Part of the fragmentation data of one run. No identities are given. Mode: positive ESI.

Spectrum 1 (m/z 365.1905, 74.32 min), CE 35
122.889 100.0
243.146 36.7
275.143 22.3
277.239 1.4
319.236 2.2
321.308 6.8
333.336 1.8
347.134 11.8

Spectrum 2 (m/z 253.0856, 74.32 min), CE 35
129.032 6.2
146.956 2.0
151.066 100.0
152.105 9.2
167.084 1.9
178.105 1.8
185.084 4.6
194.974 1.8
197.102 9.6
210.118 1.9
211.055 2.6
217.205 3.8
225.249 10.4
226.106 2.3
232.136 3.8
235.244 13.5
238.088 19.2
239.167 6.2

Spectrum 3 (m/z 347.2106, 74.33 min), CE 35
149.011 5.9
175.058 5.9
177.139 4.8
181.060 4.4
193.043 13.3
221.122 4.3
247.261 3.5
273.210 6.1
283.247 2.8
285.275 36.8
287.341 2.9
298.302 4.6
301.190 69.3
303.274 13.7
305.166 2.7
328.271 5.5
329.274 100.0
330.361 2.9

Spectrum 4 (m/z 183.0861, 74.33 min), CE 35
69.036 4.6
86.939 1.8
99.071 3.1
111.014 3.6
123.077 1.1
128.966 10.9
141.961 7.2
147.075 60.4
155.133 1.3
165.001 100.0

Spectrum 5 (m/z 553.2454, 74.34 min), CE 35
181.004 2.3
189.009 1.1
243.211 1.8
277.149 1.4
311.203 1.3
319.065 1.4
365.177 3.0
405.270 100.0
406.120 1.3
423.164 8.0
477.401 7.9
534.810 1.4
535.435 2.7

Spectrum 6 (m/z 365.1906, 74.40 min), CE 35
122.995 100.0
177.088 2.0
243.124 36.3
275.236 25.2
277.127 1.7
287.252 1.4
319.160 1.5
321.225 7.5
333.323 2.2
347.258 11.3

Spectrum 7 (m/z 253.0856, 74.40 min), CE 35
103.000 2.7
105.047 2.8
129.047 8.5
151.065 100.0
152.076 5.4
156.943 2.4
167.167 6.4
169.151 4.0
179.102 5.4
183.190 2.5
185.041 4.1
195.050 2.5
197.119 7.5
224.146 2.8
225.078 10.5
235.282 12.0
238.089 14.7
239.035 4.9

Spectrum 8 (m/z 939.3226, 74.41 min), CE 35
560.532 19.5
561.248 17.8
588.516 16.2
620.457 17.8
663.452 25.4
736.813 21.9
754.532 27.5
772.369 93.8
784.512 17.3
790.660 19.8
808.452 60.0
809.487 37.3
817.992 25.4
819.273 70.1
860.528 16.6
884.824 20.3
903.044 20.2
921.176 100.0

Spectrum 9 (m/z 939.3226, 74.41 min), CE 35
463.143 14.3
497.418 10.0
564.724 10.3
609.610 19.2
611.446 25.2
635.380 100.0
732.418 10.9
755.596 20.0
772.996 32.5
773.677 13.0
791.206 12.9
801.014 17.5
810.929 10.2
879.691 12.1
885.697 12.8
920.611 19.9
921.467 17.5
922.419 15.6

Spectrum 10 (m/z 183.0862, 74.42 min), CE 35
68.891 3.7
86.951 1.3
98.988 2.3
111.053 3.8
123.086 1.7
128.984 11.1
137.066 1.2
141.908 6.2
146.956 61.6
155.069 2.0
164.965 100.0

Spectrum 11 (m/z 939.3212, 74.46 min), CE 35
528.363 12.8
626.219 9.2
648.476 13.8
652.062 34.1
692.550 11.3
765.642 15.7
771.570 18.5
772.358 100.0
790.703 12.9
800.604 29.9
808.633 11.8
818.471 11.4
858.282 11.3
865.459 14.8
894.970 23.6
895.858 9.4
902.793 15.8
921.570 26.5

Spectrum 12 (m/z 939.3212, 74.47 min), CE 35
465.258 8.0
573.632 8.0
584.472 7.5
623.351 8.1
635.439 100.0
663.007 13.3
737.774 10.2
755.424 27.6
773.017 49.0
773.688 8.2
790.681 9.3
795.621 7.1
800.929 14.3
819.539 8.1
843.935 7.3
903.510 9.5
909.428 9.3
921.412 10.7

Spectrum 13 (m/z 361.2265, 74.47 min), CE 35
149.100 8.9
173.091 3.1
175.120 2.8
189.041 3.7
191.156 4.3
193.111 2.9
195.123 6.0
207.055 12.3
231.129 2.3
259.266 2.7
273.219 21.0
277.149 3.8
283.284 7.5
297.187 2.8
301.194 48.4
315.293 3.1
325.380 9.5
343.223 100.0

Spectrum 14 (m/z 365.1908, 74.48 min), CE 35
121.956 4.9
122.957 100.0
177.108 2.5
194.942 2.2
207.122 1.7
243.204 39.3
261.285 1.6
263.120 1.8
275.216 25.8
277.016 2.4
287.161 4.6
305.322 2.5
307.095 1.5
319.252 3.7
321.346 7.5
329.369 7.3
333.324 2.0
347.309 14.6

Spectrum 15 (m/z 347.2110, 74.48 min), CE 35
149.047 6.1
175.081 5.3
177.134 5.6
181.128 3.1
193.057 12.9
195.172 4.4
221.080 4.1
247.159 5.3
259.267 2.8
273.298 7.3
283.339 3.6
285.213 42.5
287.345 5.5
301.136 68.4
303.274 13.9
328.376 8.2
329.275 100.0
330.368 3.1

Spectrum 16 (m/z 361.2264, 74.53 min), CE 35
149.087 11.1
173.207 3.0
189.088 4.0
191.170 4.4
193.067 2.5
195.054 4.7
207.181 11.2
231.229 2.5
259.186 2.8
273.208 25.2
277.331 2.7
283.225 8.5
297.319 3.0
301.183 48.7
315.262 3.5
325.318 13.3
343.265 100.0
344.377 2.6

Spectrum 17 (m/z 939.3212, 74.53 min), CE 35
393.402 4.3
508.605 4.9
566.575 4.0
611.407 3.7
635.327 100.0
663.299 10.1
677.346 5.1
755.356 4.4
772.685 15.4
773.454 20.1
779.527 6.0
791.570 14.0
800.510 9.4
809.507 5.8
821.426 6.2
838.289 3.9
841.791 3.8
921.600 10.2

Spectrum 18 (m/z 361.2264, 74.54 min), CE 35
149.046 15.2
173.135 4.5
189.112 5.4
191.148 5.1
193.027 6.2
195.038 5.9
207.072 12.5
259.249 4.4
273.212 35.6
274.315 7.3
277.270 4.9
283.305 9.1
301.254 62.9
302.257 13.8
315.285 5.7
325.292 15.3
343.332 100.0
344.255 36.3

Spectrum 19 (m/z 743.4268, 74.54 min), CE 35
381.730 1.6
383.415 100.0
405.407 3.4
407.444 5.4
451.233 2.2
467.212 2.8
485.320 6.4
554.372 1.5
631.370 1.7
655.547 1.5
683.809 1.6
697.451 2.1
699.523 2.8
707.357 1.8
713.706 2.2
724.841 6.3
725.696 13.1
726.719 2.0

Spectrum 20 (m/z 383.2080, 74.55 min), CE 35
220.980 5.1
241.130 5.4
251.267 5.1
283.253 7.5
295.145 12.8
297.206 5.7
311.365 5.6
324.341 6.6
337.405 9.4
341.773 10.6
347.075 9.4
350.666 6.2
354.673 11.9
355.338 20.1
364.389 45.5
365.329 100.0
367.381 5.4
374.414 11.4

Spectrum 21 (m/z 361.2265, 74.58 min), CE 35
149.063 9.8
173.087 4.0
175.147 2.6
189.062 3.4
191.162 3.2
193.102 2.8
195.156 4.9
207.073 10.4
217.102 2.8
273.220 22.8
277.258 3.1
283.161 7.5
289.334 3.5
297.261 3.8
301.256 46.9
315.387 4.5
325.241 13.8
343.274 100.0

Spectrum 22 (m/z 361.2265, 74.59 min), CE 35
149.000 13.8
173.018 5.6
188.918 5.1
191.157 6.1
195.141 4.7
207.142 12.4
259.167 4.2
273.270 30.3
274.302 7.9
277.148 4.9
283.189 10.4
301.224 62.8
302.249 14.9
315.291 4.4
325.295 14.4
326.275 4.8
343.298 100.0
344.268 36.7

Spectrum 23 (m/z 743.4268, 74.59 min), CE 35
383.248 100.0
384.256 2.9
404.867 1.4
407.490 3.2
485.405 2.2
683.596 1.3
699.390 1.0
724.692 5.2
725.651 7.1

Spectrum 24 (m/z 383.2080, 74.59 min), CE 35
223.111 9.3
232.208 7.0
234.973 8.4
238.210 8.0
291.853 19.1
295.216 18.5
306.320 5.5
323.312 7.4
325.300 14.1
337.312 14.7
347.341 18.8
354.193 11.6
355.232 55.4
359.376 6.0
361.412 27.8
364.395 43.5
365.411 100.0
374.071 12.8

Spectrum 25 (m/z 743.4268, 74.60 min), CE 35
383.265 100.0
384.368 43.7
485.423 1.2
683.399 1.2
684.505 1.3
708.108 1.2
725.432 2.9
726.459 5.1
735.603 1.9

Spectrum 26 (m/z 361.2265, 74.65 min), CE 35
149.041 16.2
173.006 4.8
189.132 5.6
191.177 5.7
193.094 5.0
195.105 4.4
207.084 12.1
259.207 4.8
273.208 36.7
274.235 11.5
283.167 11.6
301.184 70.8
302.315 19.4
315.392 4.6
325.235 16.4
326.344 5.0
343.311 100.0
344.250 45.6

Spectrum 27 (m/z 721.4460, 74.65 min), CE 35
315.108 15.5
345.263 12.5
409.419 38.5
410.351 32.2
411.393 34.1
527.341 48.3
565.729 13.8
572.418 65.4
573.417 29.9
590.698 17.1
632.978 21.7
644.499 13.7
647.503 16.6
656.244 12.0
662.691 12.7
677.497 78.4
702.517 27.2
703.534 100.0

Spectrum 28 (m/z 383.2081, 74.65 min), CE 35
149.140 6.8
241.163 6.8
253.161 10.8
271.208 15.3
285.224 11.2
294.994 7.0
307.311 7.4
311.315 6.7
337.255 17.9
342.024 18.6
347.385 8.4
355.290 100.0
355.955 7.0
360.341 9.9
361.253 18.0
364.375 51.4
365.287 73.9
373.351 24.4

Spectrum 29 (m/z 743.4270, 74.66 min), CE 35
383.277 100.0
384.378 20.5
725.429 2.4
726.447 2.8

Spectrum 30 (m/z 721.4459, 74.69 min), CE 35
335.404 27.6
345.303 24.6
361.295 25.9
409.454 42.6
410.432 84.6
411.386 25.7
527.462 22.9
572.606 97.9
573.389 91.8
579.014 38.2
591.263 29.0
645.488 67.2
661.495 27.4
676.485 32.0
677.475 38.3
689.219 21.7
689.892 34.7
703.239 100.0

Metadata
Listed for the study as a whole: Petroselinum crispum, blank sample
Mass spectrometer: LTQ-FT (Thermo Fisher Scientific)
Sample: cultivar: Paramount; treatment: cultivation shelf grown, 15N labeled; organism: Petroselinum crispum
Project: LC-MS analysis of parsley
Accession: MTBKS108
